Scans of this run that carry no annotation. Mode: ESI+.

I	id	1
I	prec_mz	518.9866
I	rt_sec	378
89.0681: 21
107.0822: 13
125.1021: 21
139.0732: 16
169.1935: 11
191.1393: 17
238.0378: 13
249.1932: 14
286.1287: 14
289.1521: 11
295.1858: 13
299.9304: 11
325.1380: 11
368.4552: 13
389.3862: 16
397.8850: 11
420.7574: 19
429.1410: 15
437.2733: 12
442.4754: 18
451.4903: 11
456.8048: 10
469.3231: 17
472.7937: 17
474.8333: 10
477.3245: 11
498.2167: 12
498.4950: 17
498.9992: 11
507.5015: 100
516.3951: 11
516.9817: 17
517.3018: 24
517.3639: 49
517.4640: 12
518.9801: 21

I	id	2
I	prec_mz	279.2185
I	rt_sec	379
94.8968: 17
97.1000: 73
105.0677: 49
131.0820: 64
135.0896: 51
135.1124: 30
150.1096: 74
167.1130: 79
176.1176: 48
181.1219: 89
195.1451: 52
196.9060: 50
203.1770: 50
217.0783: 56
219.2090: 53
238.9174: 80
243.0968: 19
251.9136: 50
260.7633: 38
260.9013: 64
261.2220: 100
268.9463: 44
270.1471: 63

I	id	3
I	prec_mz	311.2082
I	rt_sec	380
87.0039: 13
119.1118: 12
121.0656: 49
199.0655: 47
249.1248: 100
293.2076: 60
308.9079: 67

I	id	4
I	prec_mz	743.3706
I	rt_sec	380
95.0866: 4
101.0436: 5
111.1197: 5
153.0826: 4
167.1053: 4
172.1090: 6
189.1169: 12
235.1279: 5
240.0017: 4
265.1450: 3
313.2710: 5
319.1068: 5
329.2100: 4
337.0870: 4
375.8531: 4
388.2253: 4
402.2928: 4
431.2449: 4
442.7652: 6
483.3676: 100
483.4456: 8
484.3703: 36
485.3617: 7
496.6033: 4
501.2534: 5
531.3212: 4
539.3464: 4
563.4020: 4
567.3108: 4
574.3468: 4
597.9195: 6
663.1914: 4
679.2653: 4
679.4000: 4
680.4250: 4
725.3795: 4

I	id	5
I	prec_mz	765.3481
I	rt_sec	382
149.1003: 53
200.9530: 33
209.1154: 40
212.1238: 40
223.1342: 35
227.0912: 51
282.8733: 48
283.0221: 99
291.2224: 46
314.0079: 34
338.8006: 37
355.0470: 38
365.1461: 35
397.2125: 35
419.3595: 39
419.6618: 36
434.2276: 36
449.2585: 49
505.3372: 64
506.3490: 33
510.2668: 39
591.4454: 35
603.3354: 33
616.7594: 44
620.3652: 57
621.2639: 33
733.9271: 52
740.4120: 64
745.0262: 39
749.4273: 40
750.5353: 37
752.4860: 45
761.8567: 47
762.9275: 54
763.3925: 100
763.4485: 35

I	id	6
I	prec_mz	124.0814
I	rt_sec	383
83.0609: 100

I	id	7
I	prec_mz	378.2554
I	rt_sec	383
109.1020: 31
140.0370: 100
141.0398: 41
142.0440: 12
151.0826: 30
184.0755: 31
223.0994: 25
229.0731: 19
237.0743: 27
255.2079: 26
265.2069: 20
275.1516: 33
305.1745: 16
307.1184: 22
321.8991: 25
328.1656: 30
331.1160: 32
338.3859: 10
350.3683: 16
359.8904: 22
368.8784: 30
375.8488: 18
376.3357: 8

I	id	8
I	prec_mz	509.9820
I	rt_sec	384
115.0783: 34
133.0916: 31
173.0979: 33
175.1276: 25
177.1195: 35
191.1042: 37
235.1601: 25
277.0921: 28
301.2767: 33
328.8768: 27
341.9319: 24
365.1432: 26
386.3185: 25
387.1634: 22
388.9158: 28
392.8163: 25
397.7019: 35
418.2751: 30
427.2578: 33
437.2304: 22
437.6842: 29
447.2011: 33
451.4906: 37
467.3380: 30
479.9036: 41
494.8024: 28
495.8133: 27
498.4976: 53
501.3298: 23
504.3283: 27
507.3268: 29
507.4932: 100
507.5425: 25
507.8143: 20
508.2896: 26
508.3235: 27

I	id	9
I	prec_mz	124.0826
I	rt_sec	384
123.0433: 23
123.0914: 42
124.0408: 28
124.0872: 100

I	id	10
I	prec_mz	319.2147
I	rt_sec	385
206.1982: 79
211.2059: 88
215.8894: 45
233.9008: 100
237.9167: 69
241.9012: 88
241.9441: 60
242.8989: 62
261.1331: 46
284.2624: 59
285.2396: 69
291.1201: 64
295.9337: 62
317.2068: 77

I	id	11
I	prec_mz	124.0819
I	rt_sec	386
124.0853: 100

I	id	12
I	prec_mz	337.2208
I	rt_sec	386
109.0215: 92
121.0614: 51
125.0204: 68
147.1130: 61
175.0259: 98
219.0860: 79
234.0569: 46
245.8690: 100
261.7475: 17
266.2104: 53
318.0142: 71
319.2189: 24
320.2865: 60
327.0383: 97
334.2793: 24
335.1529: 54

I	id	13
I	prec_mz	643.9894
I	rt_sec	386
95.0832: 58
134.0873: 57
163.1261: 57
177.1141: 50
227.2002: 100
238.1697: 43
253.1605: 62
255.2335: 46
257.2425: 47
259.1614: 70
261.2232: 43
271.1895: 50
285.0280: 51
285.0624: 50
328.1580: 83
329.8728: 42
337.2589: 60
342.4012: 48
380.1812: 52
424.3143: 41
441.8340: 42
442.8150: 39
511.3521: 45
514.3075: 47
558.3442: 46
566.7490: 53
569.3579: 48
572.0844: 73
576.0145: 65
591.7058: 46
595.3535: 40
597.3325: 38
605.3524: 42
608.3781: 45
628.7383: 38
642.4131: 91

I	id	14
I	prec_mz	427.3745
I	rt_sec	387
324.3255: 100
325.3294: 20

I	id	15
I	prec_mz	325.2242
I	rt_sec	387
95.0832: 99
183.0753: 84
205.0384: 82
230.9349: 15
232.9226: 79
258.1091: 18
290.8976: 100
298.9291: 49
299.1949: 59
309.2784: 51

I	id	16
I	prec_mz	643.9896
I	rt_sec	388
134.0862: 22
171.1156: 31
227.2020: 100
244.1723: 20
252.1650: 24
253.0930: 33
265.0827: 20
317.1725: 22
324.1791: 28
325.8272: 38
333.1852: 29
333.2188: 31
350.3028: 32
351.9788: 32
364.8111: 24
408.3562: 40
415.2407: 20
474.7465: 23
478.2380: 20
501.7711: 24
507.2689: 23
518.8031: 25
523.0104: 24
529.1743: 26
556.7018: 38
582.7611: 23
593.3478: 23
595.3223: 21
598.9048: 20
601.8541: 30
609.4896: 23
611.3801: 30
611.8705: 43
624.4701: 24
641.4459: 35
642.4166: 39

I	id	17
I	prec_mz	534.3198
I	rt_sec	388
89.0589: 100
127.1451: 77
133.0805: 61
147.1318: 51
152.0971: 76
161.1578: 67
177.1087: 49
177.1362: 63
207.0672: 59
215.0773: 48
232.1297: 74
281.2140: 72
284.1813: 87
287.1439: 57
305.1554: 59
313.2290: 75
333.1836: 73
339.8845: 54
355.2321: 68
376.3198: 53
379.8754: 84
390.9927: 87
398.8600: 50
437.3106: 55
439.2467: 65
440.8216: 66
485.1709: 79
486.8117: 63
510.3056: 74
511.5131: 59
512.8832: 55
515.3358: 50
523.3503: 52
531.3258: 86
531.8185: 57
532.3649: 64

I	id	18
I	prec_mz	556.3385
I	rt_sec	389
99.0699: 32
121.0971: 43
133.0812: 36
144.0761: 56
175.1105: 45
210.1241: 52
227.1953: 85
228.2068: 100
243.0583: 37
278.0921: 37
279.0436: 36
296.2315: 31
327.8806: 37
328.8567: 42
333.2038: 41
346.1205: 38
353.2288: 41
372.8827: 33
381.3593: 38
409.8607: 32
450.3308: 49
461.2963: 33
483.8081: 42
485.2879: 35
500.0300: 39
519.1371: 34
519.3450: 32
523.8535: 34
532.9704: 36
545.3676: 31
545.8652: 67
553.3481: 62
553.4421: 49
553.7851: 32
553.8357: 68
554.3425: 42

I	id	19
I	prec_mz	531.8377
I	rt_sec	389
99.0467: 30
106.0492: 19
109.1098: 24
118.0921: 24
127.1431: 18
137.0925: 21
161.1156: 18
177.1120: 48
188.0995: 18
189.0389: 23
190.0453: 22
227.1986: 19
233.0691: 36
240.1009: 22
251.0821: 32
306.1637: 24
319.2846: 18
377.7444: 19
397.9425: 21
398.2626: 19
438.3449: 18
439.7605: 23
455.1952: 17
457.1090: 24
478.3409: 19
498.5084: 28
523.3485: 36
529.4680: 20
531.8358: 100

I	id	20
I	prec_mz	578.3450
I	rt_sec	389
97.1014: 11
105.0367: 13
133.0885: 12
175.1053: 17
202.0485: 18
210.1374: 9
213.1451: 8
221.0823: 8
227.0872: 7
227.1988: 100
228.1994: 11
288.1559: 8
293.8981: 9
313.0858: 9
321.8596: 16
333.1810: 12
338.0981: 10
341.2374: 8
355.1583: 6
378.1301: 7
384.2144: 9
391.1744: 6
405.2426: 11
432.0206: 10
444.8216: 10
448.8646: 9
481.1731: 8
488.2059: 6
495.1445: 9
514.2449: 9
521.2676: 7
537.1274: 7
540.3701: 7
561.2310: 10
561.7516: 6
575.4113: 15

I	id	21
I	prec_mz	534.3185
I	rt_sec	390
89.0592: 19
103.0784: 15
125.1292: 10
133.0877: 8
163.1437: 11
173.1483: 8
177.1091: 13
201.1075: 11
217.0346: 10
227.2007: 100
228.2085: 8
232.1245: 11
245.1609: 12
256.9741: 15
271.2322: 8
271.9361: 9
283.1701: 8
333.1892: 8
375.2354: 10
377.2121: 9
379.1957: 9
379.3790: 9
396.1193: 11
426.8311: 10
429.8343: 13
435.2469: 9
437.8385: 7
447.1081: 7
493.2941: 11
511.8006: 8
525.9873: 12
531.3972: 14
531.8606: 11
532.2273: 8
532.3401: 13
532.3917: 18

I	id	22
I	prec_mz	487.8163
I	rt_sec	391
109.0660: 55
177.1087: 36
189.1231: 56
199.1021: 100
213.2223: 62
223.0630: 71
227.8932: 65
231.1734: 60
233.0668: 46
243.1634: 41
263.0849: 79
267.8886: 58
287.0441: 42
290.8978: 49
295.2333: 63
309.1953: 49
331.1680: 50
333.1860: 49
343.2636: 43
360.2343: 41
376.2081: 53
385.1872: 42
392.7481: 84
399.9403: 51
437.2274: 57
447.2010: 43
459.2814: 48
467.2675: 39
470.8668: 63
479.3157: 45
485.3158: 68
487.8181: 68

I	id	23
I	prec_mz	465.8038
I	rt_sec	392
89.0529: 48
100.1199: 44
133.0872: 100
169.1885: 42
181.0922: 52
211.0551: 44
221.9258: 47
222.1379: 41
241.0033: 27
257.2456: 76
283.1706: 42
311.1227: 51
333.1924: 60
340.8373: 35
352.8713: 27
353.7970: 63
368.8635: 57
369.8761: 20
375.1845: 60
376.7976: 45
381.1646: 32
386.2924: 58
388.8467: 47
411.8354: 43
445.3141: 64
446.8557: 46
446.8811: 39

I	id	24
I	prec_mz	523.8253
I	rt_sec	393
89.0549: 5
91.0524: 6
103.0777: 5
127.1104: 5
183.1774: 8
225.1058: 7
227.1984: 100
228.2050: 13
239.1511: 5
241.2215: 5
259.1569: 7
267.1269: 7
284.8621: 5
286.8826: 5
307.1122: 5
313.1553: 5
366.2082: 6
371.2080: 6
388.2002: 5
414.0414: 5
414.2700: 5
417.8326: 6
450.2286: 5
452.1682: 5
452.3164: 5
477.2480: 5
498.4883: 14
507.5011: 8
507.7727: 6
509.4118: 6
520.5282: 6
521.0027: 5
521.3571: 10
523.8319: 9

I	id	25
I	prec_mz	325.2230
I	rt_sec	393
164.1072: 61
191.0952: 11
241.2154: 92
265.1457: 71
267.2650: 47
275.1438: 12
279.1846: 76
279.2696: 43
279.8735: 11
287.1570: 100
300.1614: 66
323.2546: 61

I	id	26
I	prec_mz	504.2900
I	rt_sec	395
93.0668: 10
183.1362: 8
183.1748: 20
187.1100: 10
191.1284: 8
203.1191: 11
213.1103: 8
218.9520: 12
227.1254: 9
227.1983: 100
228.2026: 11
246.8678: 9
274.9758: 9
289.1802: 8
290.8960: 11
304.8287: 13
316.9746: 8
330.8922: 8
335.1908: 11
365.1540: 9
372.6721: 10
380.1678: 9
392.8083: 7
405.8366: 9
409.3554: 10
416.1820: 10
435.1856: 10
451.2026: 8
451.9980: 10
470.7921: 7
487.3115: 11
496.2733: 9
498.5021: 9
501.3102: 9
501.3748: 14
501.8013: 9

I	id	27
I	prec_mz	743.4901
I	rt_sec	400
95.0857: 5
103.0752: 12
147.1001: 4
227.1998: 100
228.1974: 12
289.2373: 4
359.2737: 8
558.7741: 3
568.7535: 4
740.4484: 4
741.4813: 4

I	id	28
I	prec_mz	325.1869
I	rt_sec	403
91.0510: 49
165.0311: 36
165.0871: 9
170.0626: 64
189.0481: 70
203.0985: 50
204.0604: 49
219.1877: 10
233.0701: 100
251.0792: 42
259.0851: 50
260.7331: 11
301.2061: 44
323.1781: 27

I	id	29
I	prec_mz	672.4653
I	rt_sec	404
95.0858: 4
103.0790: 5
183.1664: 4
225.1938: 3
227.1995: 100
228.2000: 18
242.1260: 3
255.1429: 4
283.0977: 4
320.8162: 5
372.8890: 4
373.1862: 4
391.2558: 3
453.3009: 3
459.8550: 7
465.3037: 3
498.3284: 3
525.7562: 4
529.3878: 4
555.2763: 5
566.2626: 4
580.1790: 5
580.3237: 4
584.7840: 4
623.3557: 3
624.3909: 5
627.3337: 4
649.2550: 4
653.7803: 5
669.4620: 3

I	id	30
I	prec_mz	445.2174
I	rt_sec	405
179.0666: 17
179.1088: 4
179.1583: 7
195.0385: 23
250.1462: 4
263.1220: 18
289.1236: 14
292.2151: 14
303.1408: 18
304.8575: 29
307.2052: 11
315.1013: 30
317.2030: 18
322.2432: 16
322.8552: 17
329.0303: 3
368.8842: 11
378.8434: 13
389.1663: 40
390.1667: 17
397.2144: 13
400.8545: 6
402.9077: 10
411.8195: 10
413.1107: 18
428.2937: 20
442.9168: 15
443.1295: 13
443.3350: 100
443.3931: 15

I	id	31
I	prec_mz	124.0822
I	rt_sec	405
123.0540: 27
123.0980: 25
124.0388: 54
124.0871: 100

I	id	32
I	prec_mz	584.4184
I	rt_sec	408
103.0717: 10
109.0641: 11
132.0881: 13
183.1682: 11
221.1362: 9
227.1989: 100
232.8309: 6
249.0992: 9
261.2183: 11
265.1608: 9
268.8743: 12
283.1500: 11
285.3500: 10
309.1336: 13
355.8224: 9
359.8586: 14
383.2704: 10
386.9976: 6
394.1974: 11
397.2175: 10
430.3424: 9
439.2316: 10
451.2858: 6
461.8134: 10
474.7705: 9
480.7814: 6
493.0988: 8
497.3186: 9
529.7776: 9
549.3710: 9
555.6123: 9
568.3619: 9
568.4482: 6
581.3268: 10
582.3138: 9
582.3783: 6

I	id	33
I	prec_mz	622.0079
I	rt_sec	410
111.0873: 33
124.0765: 43
133.0826: 36
137.1355: 34
191.1069: 23
204.9344: 23
227.1820: 28
227.9221: 39
247.9946: 33
257.1985: 29
289.9349: 38
304.1497: 28
347.1668: 34
351.9537: 26
355.1542: 32
393.9709: 54
394.2383: 40
412.8704: 29
414.3357: 28
424.3698: 35
428.8431: 35
434.2646: 26
443.3692: 27
445.3239: 44
457.9931: 23
477.9944: 37
504.3282: 28
504.3912: 31
514.7448: 28
525.2571: 23
540.0089: 98
594.3553: 45
597.2748: 37
619.4309: 89
620.3748: 35
620.4521: 100

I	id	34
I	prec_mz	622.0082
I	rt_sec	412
156.1122: 30
199.0926: 34
227.1814: 39
269.9359: 40
289.9406: 42
300.8808: 34
307.1996: 34
307.2560: 36
309.2799: 31
311.9456: 38
349.2456: 59
351.2502: 33
354.2263: 33
362.2882: 42
365.1587: 37
378.1646: 39
393.9621: 52
396.9424: 36
455.9918: 58
465.3222: 32
474.2507: 37
477.0081: 33
483.8169: 32
507.2246: 33
519.9846: 31
522.2873: 49
534.2413: 44
540.0060: 100
548.4736: 31
558.0262: 53
564.2896: 41
565.2734: 40
602.9854: 31
619.4370: 57
620.3900: 37
620.4706: 34

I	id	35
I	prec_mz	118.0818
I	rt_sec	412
118.0328: 47
118.0847: 100
118.1207: 13
118.1371: 6

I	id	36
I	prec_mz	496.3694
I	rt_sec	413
147.1009: 15
179.0853: 10
206.9146: 13
226.2567: 8
226.8528: 5
226.9940: 4
227.1979: 100
228.1704: 5
228.2020: 32
235.1517: 9
240.0823: 9
241.9384: 11
243.0578: 9
287.0436: 11
333.1624: 8
345.2205: 11
361.1587: 7
375.2145: 7
398.9734: 6
402.8366: 9
416.8818: 5
421.1057: 7
450.9613: 11
455.2964: 8
457.3018: 11
458.8184: 5
465.3748: 6
467.7437: 3
479.3623: 9
494.3472: 9

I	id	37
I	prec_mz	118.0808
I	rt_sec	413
101.0269: 95
108.9586: 100

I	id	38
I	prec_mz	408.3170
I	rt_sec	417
103.0746: 7
134.0849: 5
181.0514: 5
209.1404: 11
212.1811: 3
227.1987: 100
228.2029: 24
230.1956: 6
232.9443: 12
238.1970: 8
259.1282: 3
286.1680: 7
292.9061: 6
310.9529: 9
317.8596: 5
326.1659: 8
326.2982: 7
338.1027: 5
355.1951: 6
391.3091: 5
393.3064: 4
406.2497: 7

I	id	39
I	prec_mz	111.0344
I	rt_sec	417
100.0163: 94
107.0124: 100

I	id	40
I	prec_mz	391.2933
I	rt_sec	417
103.0749: 30
149.0215: 18
163.0678: 4
227.1994: 100
228.2061: 27
256.2624: 12
289.2289: 13
294.9369: 31
307.0509: 8
322.1869: 4
325.1994: 11
343.3696: 22
369.6787: 4
389.2558: 32

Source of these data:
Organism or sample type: Homo sapiens
MS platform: maXis
Extract: ethanol-water 1:1
Clinical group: healthy
Material: facial skin swab
Method: C18 reverse phase, ESI positive, maXis
Title: Shiseido skin samples
MassIVE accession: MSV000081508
